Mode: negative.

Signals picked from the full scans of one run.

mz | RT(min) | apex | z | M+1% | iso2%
559.012 | 5.29 | 3.3e1 | - | - | -
482.074 | 5.29 | 3.3e1 | - | - | -
597.960 | 5.29 | 3.0e1 | - | - | -
677.944 | 5.29 | 2.0e1 | - | - | -
162.838 | 5.29 | 1.7e1 | - | - | -
989.100 | 5.29 | 1.4e1 | - | - | -
590.951 | 5.29 | 1.3e1 | - | - | -
319.902 | 5.29 | 1.3e1 | - | - | -
603.983 | 5.29 | 9.1e0 | - | - | -
559.020 | 5.30 | 3.6e1 | - | - | -
588.955 | 5.30 | 3.2e1 | - | - | -
460.071 | 5.30 | 2.7e1 | - | - | -
546.034 | 5.30 | 2.4e1 | - | - | -
219.845 | 5.30 | 1.2e1 | - | - | -
372.045 | 5.31 | 1.6e1 | - | - | -
465.374 | 5.31 | 1.5e1 | - | - | -
576.998 | 5.33 | 3.8e1 | 1 | 34 | -
782.295 | 5.33 | 2.5e1 | - | - | -
152.899 | 5.33 | 1.9e1 | - | - | -
1053.328 | 5.33 | 1.1e1 | - | - | -
777.325 | 5.34 | 5.4e1 | - | - | -
824.314 | 5.35 | 1.1e1 | - | - | -
761.250 | 5.36 | 1.9e1 | - | - | -
813.285 | 5.36 | 6.1e0 | - | - | -
125.872 | 5.38 | 1.6e1 | - | - | -
145.928 | 5.38 | 9.1e0 | - | - | -
579.355 | 5.38 | 6.1e0 | - | - | -
704.250 | 5.39 | 1.7e1 | - | - | -
223.097 | 5.40 | 2.5e1 | - | - | -
730.032 | 5.40 | 2.0e1 | - | - | -
117.929 | 5.40 | 1.2e1 | - | - | -
179.110 | 5.40 | 2.9e1 | - | - | -
183.018 | 5.40 | 1.7e1 | - | - | -
757.242 | 5.40 | 1.2e1 | - | - | -
867.279 | 5.40 | 6.4e0 | - | - | -
160.845 | 5.41 | 1.3e1 | - | - | -
419.088 | 5.42 | 4.5e1 | - | - | -
134.988 | 5.42 | 1.2e1 | - | - | -
577.007 | 5.42 | 1.2e1 | - | - | -
691.096 | 5.43 | 5.5e1 | - | - | -
